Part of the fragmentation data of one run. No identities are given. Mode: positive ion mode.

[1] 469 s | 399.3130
82.9945:8 87.0460:12 137.1328:9 151.0762:8 159.1186:9 185.0159:7 207.1441:7 211.7787:8 213.0244:8 215.0747:7 216.0290:7 217.7680:7 243.0775:7 275.0898:7 283.2576:10 284.2679:7 305.1246:7 311.3001:11 323.2221:8 343.2427:7 351.7877:7 399.3133:100

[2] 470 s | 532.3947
87.0468:28 97.0648:26 99.0812:40 100.0851:20 101.1019:24 108.0861:21 117.0914:40 117.1186:20 136.9818:21 137.1144:20 170.0562:22 172.0995:56 185.0514:20 186.1163:19 194.0852:23 226.0653:20 226.1191:21 256.2718:21 270.9682:20 295.0123:20 320.9360:22 532.3920:100

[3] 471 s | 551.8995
130.0957:45 148.9898:55 172.1010:100 175.1369:80 184.8865:45 242.8535:61 254.1021:59 279.0509:63 313.2032:97 322.1550:50 324.1454:50 325.2092:62 331.2107:74 350.2279:49 361.2687:45 388.2437:46 389.2525:69 444.9973:53 445.2909:68 447.1678:46 489.3984:49 547.5091:50

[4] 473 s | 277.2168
93.0310:9 95.0880:12 107.0862:11 115.0541:9 120.0822:10 121.0320:16 122.0353:10 130.0868:9 135.1155:11 137.1309:8 139.0345:11 140.9868:10 141.9751:9 149.0257:100 151.0815:11 177.1500:8 189.1463:8 219.0730:11 224.1300:11 234.9043:12 255.0833:11 257.2627:9

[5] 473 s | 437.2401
112.0779:8 133.0348:8 158.0827:12 160.9774:7 171.0694:7 181.0257:7 184.8949:7 188.1525:7 195.0087:7 199.0264:8 199.1161:8 207.0589:8 212.0910:10 213.0598:12 217.0944:8 229.0822:7 231.0359:8 310.8990:8 327.0295:8 369.1709:7 435.2175:7 437.2414:100

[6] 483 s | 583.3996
81.0773:3 89.0614:3 173.0990:2 184.8913:4 193.0152:3 244.9599:3 271.1289:3 274.1847:3 301.1439:5 301.2144:3 305.2603:2 307.2681:3 313.2066:3 330.9270:2 346.8074:3 357.0315:3 371.2056:2 389.2554:5 447.2981:3 505.3383:3 568.2517:4 583.4005:100

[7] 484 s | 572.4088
70.8776:18 117.0926:31 173.1069:14 185.9694:15 186.1302:18 233.1762:20 313.2063:20 327.2317:16 331.2184:22 340.2122:14 371.2416:17 389.2555:96 447.2978:100 448.3018:19 487.3288:21 503.3167:14 505.3421:34 561.3658:15 563.3885:14 564.3766:14 569.3240:68 570.3303:39

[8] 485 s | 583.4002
99.0807:2 117.0951:7 133.0887:3 158.0728:2 164.9258:3 172.0989:2 184.8947:3 233.1297:2 233.1832:2 252.8846:2 255.1363:2 389.2569:4 422.8183:2 424.9751:2 447.2970:4 448.2916:2 449.2349:2 505.3422:4 563.3795:2 580.2223:2 580.3505:2 583.3999:100

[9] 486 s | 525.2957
131.0886:7 160.1061:7 164.9207:6 172.1052:13 184.8966:7 205.0275:6 212.0920:7 233.1468:5 235.0263:6 252.1458:6 285.1208:5 305.2437:6 307.9621:6 325.2707:6 340.1827:5 401.2811:5 460.4435:7 461.1647:5 468.7513:6 519.6818:5 522.6077:8 525.2963:100

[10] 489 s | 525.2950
120.9877:8 133.0896:7 172.1125:8 178.9799:7 181.0923:6 184.8931:8 199.0064:8 228.8592:7 255.1273:7 270.2421:7 293.1509:6 318.9873:8 330.2505:6 354.2718:7 363.1982:7 400.7945:6 411.8573:6 416.2170:8 433.3168:7 434.2193:9 461.8169:7 525.2936:100

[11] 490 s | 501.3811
158.9671:7 180.9721:9 184.8899:9 217.0503:9 223.0745:8 228.0932:8 242.9447:8 243.0872:8 245.9593:9 249.1965:8 265.1848:8 291.0041:8 298.0005:9 301.1451:8 324.1060:8 336.1615:8 347.7325:9 364.9394:9 415.0183:8 457.3317:8 476.7983:11 501.3821:100

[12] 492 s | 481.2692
87.0414:6 141.9160:6 166.9127:6 167.1465:6 172.1019:5 172.1407:5 176.9332:6 199.0265:5 221.1168:6 225.1431:7 249.1154:5 252.1427:6 284.8121:7 293.8873:7 299.9223:5 321.2465:5 343.2239:9 356.1946:6 398.7288:7 416.7744:5 461.2458:6 481.2703:100

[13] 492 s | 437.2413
50.0671:7 87.0452:8 98.9767:11 116.9833:6 120.0802:7 140.0749:6 145.0303:6 150.0596:6 173.1017:6 184.8112:8 184.8850:17 203.1136:6 212.0891:7 222.0341:7 226.0627:6 245.1250:6 284.0880:7 304.1265:6 322.6768:7 347.3403:7 417.3752:6 437.2415:100

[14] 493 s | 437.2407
128.9894:10 133.0278:7 139.1212:8 140.0065:7 162.9176:11 163.0089:10 183.1097:8 184.8929:12 193.0841:9 241.1449:9 270.3241:9 272.1345:9 277.0788:8 321.2852:8 351.8369:8 354.2086:8 376.9954:7 390.2361:7 394.8558:9 395.1679:8 435.2643:11 437.2419:100

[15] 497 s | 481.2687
97.1030:8 109.0993:6 137.0589:6 142.9480:5 172.0983:8 174.9874:5 177.0180:5 184.0635:6 184.8944:10 199.1529:6 220.9367:6 221.0903:5 239.1554:6 240.0878:6 263.2049:6 274.9591:6 282.8231:5 303.1603:6 338.0346:5 418.8387:5 442.2226:6 481.2698:100

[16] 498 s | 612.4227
90.9777:3 101.0621:3 117.0922:5 162.0411:2 162.9102:3 184.8908:2 200.0908:2 245.0970:3 293.8907:2 331.2089:4 332.1868:3 335.1279:3 359.1533:2 389.2540:5 447.2955:3 497.9765:3 505.3424:2 507.1473:6 516.4606:3 561.3974:2 610.3527:2 612.4233:100

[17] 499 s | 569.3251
87.0452:10 115.0798:10 163.1488:11 173.0809:9 184.8944:9 226.8794:8 238.1235:10 265.2696:9 268.1230:9 284.3058:10 284.9900:8 311.9939:10 312.3240:8 315.2077:10 346.7978:12 388.8910:9 410.3390:9 446.3074:9 468.3169:8 496.3056:12 520.2939:8 569.3259:100

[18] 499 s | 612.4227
90.9783:2 118.1017:2 132.1010:1 153.0941:2 157.1278:2 184.8931:2 200.0148:2 252.9102:1 284.8184:2 312.2535:2 331.2183:2 350.7992:2 357.0804:2 360.8050:2 389.2575:3 425.1594:2 447.3007:7 448.2991:2 450.8414:2 585.4433:2 603.5159:2 612.4219:100

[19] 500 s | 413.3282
119.0889:8 121.0470:9 133.1128:10 135.1271:13 135.9788:9 170.9949:8 173.1043:10 177.1659:12 184.8925:8 188.0993:10 195.1309:9 223.2085:9 249.0996:7 273.1457:8 320.0966:9 333.2853:9 338.0891:8 374.2412:8 410.4632:10 411.2976:8 411.4669:8 413.3302:100

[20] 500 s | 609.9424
117.0936:47 133.0876:38 157.0796:28 184.8946:100 186.1222:41 280.1348:30 284.2319:32 303.1634:28 313.2045:43 325.2741:29 331.2039:50 389.2562:33 396.8455:43 409.1437:34 447.3034:71 450.9976:29 505.3464:66 545.6509:32 546.9007:28 563.3802:44 564.2596:31 604.4246:36

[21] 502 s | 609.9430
117.0950:86 157.1246:48 162.0210:46 185.8992:43 200.9517:73 211.0282:47 216.9161:42 275.1694:53 278.3050:61 301.1493:59 302.8281:43 304.9280:43 389.2586:100 447.3027:95 505.3467:54 545.3591:44 561.3852:63 575.3920:49 577.1433:51 604.2640:58 604.8505:57 607.5178:75

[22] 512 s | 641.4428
90.9778:5 117.0903:6 129.0598:5 184.8956:4 197.1133:5 233.1806:6 301.2013:4 331.2195:5 346.7908:6 362.0301:5 382.7654:5 390.2583:5 390.2883:5 405.2256:5 429.2894:5 441.2328:4 447.2948:6 448.3149:5 531.6872:5 621.4362:7 622.4198:5 641.4425:100

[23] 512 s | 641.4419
115.0779:3 140.0894:3 223.1615:3 233.1788:3 261.0330:3 285.8216:3 285.8839:4 286.8258:3 313.2058:5 331.2101:3 333.2100:3 363.2530:3 363.2834:3 371.2450:3 389.2592:4 448.3053:5 488.3368:3 505.3428:3 631.7935:3 633.7437:3 634.0439:3 641.4459:100

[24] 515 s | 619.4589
79.0658:61 87.0472:62 101.0603:42 117.0917:45 175.1421:69 176.1413:48 184.8911:88 185.8914:45 186.1164:47 194.0805:44 238.9100:45 268.1203:47 280.1689:46 292.0065:48 331.9485:43 339.2130:45 352.2522:51 394.9797:52 448.1497:48 458.7103:50 558.0235:55 617.4857:100

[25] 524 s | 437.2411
107.0845:6 123.1229:7 140.0047:5 145.0187:5 166.0975:4 167.0376:4 168.0708:7 184.8920:10 231.0699:4 234.0711:4 267.1103:4 310.2625:6 316.1797:5 351.2531:5 371.1684:6 389.2763:4 395.2208:5 434.3085:7 434.3730:5 435.2198:8 435.3158:5 437.2425:100

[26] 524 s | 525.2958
99.1154:6 121.0670:7 165.1433:6 184.8912:12 206.0397:6 235.1306:7 252.8783:6 289.2853:6 295.2697:8 301.1407:7 327.2463:9 331.2282:6 355.1234:6 357.2881:6 381.3437:7 409.1891:6 411.2182:6 431.2773:6 448.9833:8 522.6130:6 522.6828:6 525.2953:100

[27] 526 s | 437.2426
128.9920:7 144.9945:6 149.0582:7 149.0970:5 168.1402:6 175.0059:6 177.0075:5 184.9893:7 186.1144:10 191.1422:7 195.0618:7 201.0200:6 211.0225:5 229.1217:5 242.8462:6 322.1489:5 322.2095:5 346.8778:6 376.4370:7 420.4025:5 430.5257:6 437.2411:100

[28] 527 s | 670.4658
117.0933:3 122.0729:2 184.8901:2 197.0407:2 255.1620:3 283.2714:3 333.1117:3 345.0439:3 369.2480:3 377.3014:2 388.9424:3 389.2588:3 447.2937:4 448.2961:3 505.3350:3 530.3403:3 612.2504:3 621.4318:4 662.8229:3 668.3841:4 668.4307:4 670.4653:100

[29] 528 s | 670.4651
80.9505:2 117.1019:2 158.0681:2 172.0996:4 175.1363:4 253.8348:2 313.2054:2 363.2906:2 372.1878:2 389.2614:5 445.2736:2 446.7140:2 447.2960:4 505.3467:2 563.3947:2 587.1584:2 642.2188:2 661.6420:3 663.0591:2 667.4127:2 668.5935:2 670.4637:100

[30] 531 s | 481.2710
90.9798:5 133.0697:5 172.0938:6 191.1343:5 211.1442:5 212.0840:6 217.0894:6 226.2577:5 231.1456:5 237.1253:5 252.0835:6 254.1053:6 271.1529:6 294.0723:7 294.1575:6 298.8227:5 305.1579:5 371.2607:5 402.0872:5 455.6802:5 479.2595:6 481.2701:100

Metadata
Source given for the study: environmental samples
MS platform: maXis
Preparation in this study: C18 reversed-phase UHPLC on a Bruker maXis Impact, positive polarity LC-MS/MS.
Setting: cave
Material: bacterial isolate
Title: Cave Bacteria Metabolic Profiling
Accession: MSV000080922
